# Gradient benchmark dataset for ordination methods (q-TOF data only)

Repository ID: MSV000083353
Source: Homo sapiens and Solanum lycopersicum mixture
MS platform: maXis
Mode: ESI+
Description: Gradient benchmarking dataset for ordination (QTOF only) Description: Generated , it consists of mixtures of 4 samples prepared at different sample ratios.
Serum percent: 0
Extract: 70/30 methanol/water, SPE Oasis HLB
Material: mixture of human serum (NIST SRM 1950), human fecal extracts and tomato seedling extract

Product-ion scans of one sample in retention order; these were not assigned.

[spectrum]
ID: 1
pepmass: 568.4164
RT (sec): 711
145.100 100
157.101 61
159.116 59
211.146 58
183.115 54
197.131 51
119.084 42
185.130 41
199.149 35
133.100 35
209.133 35
143.084 34
195.116 32
171.116 32

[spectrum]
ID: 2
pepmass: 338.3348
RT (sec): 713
135.115 100
107.084 85
95.084 77
121.099 73
97.099 64
114.090 62
111.079 58
149.132 57
97.064 56
109.100 54
100.074 53
93.069 52
139.110 39
111.116 37

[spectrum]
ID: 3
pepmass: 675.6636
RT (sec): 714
338.342 100
321.315 37
339.343 20
303.305 16
184.072 9
135.117 8
322.319 8
212.199 6
184.168 6
149.132 6
240.232 5
156.139 5
198.185 5
163.147 5

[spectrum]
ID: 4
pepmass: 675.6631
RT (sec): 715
338.341 100
321.315 32
303.304 22
339.344 20
322.317 8
97.099 7
135.115 7
111.115 7
149.131 7
198.185 7
142.121 6
114.090 5
109.099 5
304.308 5

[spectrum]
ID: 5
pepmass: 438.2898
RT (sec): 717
420.288 100
198.055 48
421.291 48
200.070 44
216.067 44
186.054 22
240.102 11
172.076 9
224.070 9
198.025 8
199.054 8
201.077 7
308.207 6
268.132 6

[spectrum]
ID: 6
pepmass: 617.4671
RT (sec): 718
617.476 100
335.215 62
540.004 46
477.994 26
558.024 22
336.221 18
337.230 17
455.990 16
475.994 15
615.456 13
413.973 12
289.949 11
393.966 11
457.976 11

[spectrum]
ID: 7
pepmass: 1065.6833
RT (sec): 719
264.269 100
204.085 85
520.508 64
186.075 37
265.270 28
521.507 27
282.278 26
502.500 20
682.561 17
138.053 17
168.064 13
205.086 10
490.497 10
252.269 7

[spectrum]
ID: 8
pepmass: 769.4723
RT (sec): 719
362.305 100
491.269 29
184.076 23
519.289 22
363.313 12
128.071 10
203.050 8
209.077 8
313.277 8
493.275 7
255.210 7
133.065 7
155.100 7
712.585 6

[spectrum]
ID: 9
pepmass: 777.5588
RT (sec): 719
184.075 100
363.304 50
364.304 45
359.029 43
355.081 39
366.322 29
133.099 27
362.309 27
347.245 25
279.239 25
508.199 23
485.239 23
661.453 23

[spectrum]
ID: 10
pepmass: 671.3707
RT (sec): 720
308.294 100
309.297 16
286.028 16
318.053 15
364.095 12
671.376 10
346.086 10
366.092 5
288.025 5
320.055 4
310.292 3
184.068 3
669.455 3
348.081 2

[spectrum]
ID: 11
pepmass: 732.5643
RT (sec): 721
414.300 100
339.269 35
415.303 29
215.180 15
321.257 12
229.158 11
340.273 10
201.164 9
211.146 8
229.196 7
158.081 6
203.142 6
304.191 6
149.131 5

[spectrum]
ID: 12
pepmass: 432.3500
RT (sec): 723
191.106 100
164.081 28
151.073 28
152.082 17
189.089 16
205.122 7
177.089 6
145.100 6
192.105 5
173.097 5
203.099 4
163.113 4
149.059 4
174.097 4

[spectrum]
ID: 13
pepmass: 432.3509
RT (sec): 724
191.106 100
151.074 32
164.082 21
189.090 12
152.080 12
192.109 11
177.090 9
135.080 5
203.104 5
205.121 5
165.088 4
176.081 3
150.063 3
217.123 3

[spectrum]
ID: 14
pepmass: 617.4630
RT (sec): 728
335.216 100
540.008 91
477.994 60
339.249 55
413.979 39
455.987 35
558.015 34
393.969 30
331.957 27
336.223 22
457.982 19
475.997 19
415.982 17
351.960 16

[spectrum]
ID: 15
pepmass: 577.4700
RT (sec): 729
277.213 100
295.225 94
107.084 66
109.099 47
121.101 46
165.126 42
265.248 38
135.114 35
161.128 33
95.084 32
149.132 31
278.217 27
151.110 27
249.220 25

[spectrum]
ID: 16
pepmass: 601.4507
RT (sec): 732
599.465 100
123.117 42
303.191 42
558.017 39
107.082 37
149.138 33
278.196 30
210.087 30

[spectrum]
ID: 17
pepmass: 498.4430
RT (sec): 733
208.205 100
196.204 29
209.207 20
226.214 12
227.223 4
272.256 3
236.236 3
210.215 2
197.205 2
255.125 2
227.170 2

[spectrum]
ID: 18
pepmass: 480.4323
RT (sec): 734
208.205 100
196.206 16
209.209 11
226.221 4
82.066 3
137.055 3
236.245 3
295.158 3
197.209 2
292.123 2
363.261 2

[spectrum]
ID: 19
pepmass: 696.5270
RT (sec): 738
262.251 100
552.532 23
280.264 18
553.541 15
263.255 14
516.482 9
524.498 9
554.540 7
95.085 7
264.267 7
622.027 7
517.487 7
233.222 6
250.244 6

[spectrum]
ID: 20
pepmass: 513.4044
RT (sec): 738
513.411 100
283.265 14
256.265 14
257.263 7
193.082 5
511.290 5
274.268 4
181.077 4
246.233 4
253.101 4

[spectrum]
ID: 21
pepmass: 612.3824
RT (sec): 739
182.048 100
250.111 31
544.333 30
556.335 26
196.065 21
194.050 15
545.332 11
183.050 8
557.333 7
184.045 5
251.113 4
546.338 4
195.052 4
558.333 3

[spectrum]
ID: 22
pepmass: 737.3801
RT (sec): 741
342.279 100
343.279 33
286.027 20
705.373 20
318.053 17
707.369 16
706.371 16
346.082 13
288.024 10
320.047 6
287.030 4
121.100 3
109.101 3
404.290 3

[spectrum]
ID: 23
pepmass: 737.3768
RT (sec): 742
342.279 100
705.358 26
343.282 17
318.052 16
286.026 14
706.372 14
346.085 8
344.283 6
707.366 5
121.099 5
347.092 5
348.088 4
443.358 4
320.058 4

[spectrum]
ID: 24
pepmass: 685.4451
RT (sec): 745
685.435 100
575.505 25
573.485 22
169.023 15
263.234 11
574.483 11
313.289 9
125.092 9
261.221 8
393.239 6
95.087 6
99.079 6
123.111 6
163.148 5

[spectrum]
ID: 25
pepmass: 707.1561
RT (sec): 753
707.166 100
595.468 29
134.982 16
551.323 14
705.439 12
355.064 12
607.382 11
357.066 10
573.490 10
285.012 10
552.335 9
705.526 9
596.463 8
663.460 8

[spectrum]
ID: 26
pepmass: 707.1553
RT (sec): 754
357.070 100
355.069 92
356.067 91
223.062 91
299.061 81
301.060 74
285.008 66
358.071 59
595.466 57
359.031 53
134.979 50
360.027 49
361.027 46
300.059 40

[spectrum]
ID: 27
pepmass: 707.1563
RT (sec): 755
357.068 100
355.071 81
356.070 56
301.057 48
223.064 44
361.026 41
299.064 40
225.048 36
285.009 34
224.064 34
359.029 33
300.059 33
358.066 31
360.026 28

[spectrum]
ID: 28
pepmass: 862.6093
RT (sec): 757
264.267 100
520.507 38
265.273 17
282.278 13
521.512 12
252.269 10
502.500 8
844.615 5
341.301 5
503.499 4
522.513 3
504.515 2
283.283 2
490.500 2

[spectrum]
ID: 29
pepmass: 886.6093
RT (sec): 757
494.325 100
884.602 55
495.331 40
357.278 25
341.283 17
886.615 15
323.268 9
492.308 8
850.599 6
496.330 5
851.600 5
316.158 4
494.236 4
236.094 4

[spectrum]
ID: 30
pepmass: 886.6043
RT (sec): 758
494.325 100
884.607 52
495.327 30
357.278 22
341.283 12
886.616 11
323.269 9
358.285 5
850.595 5
496.335 4
492.314 3
339.269 3
342.284 3
177.128 2
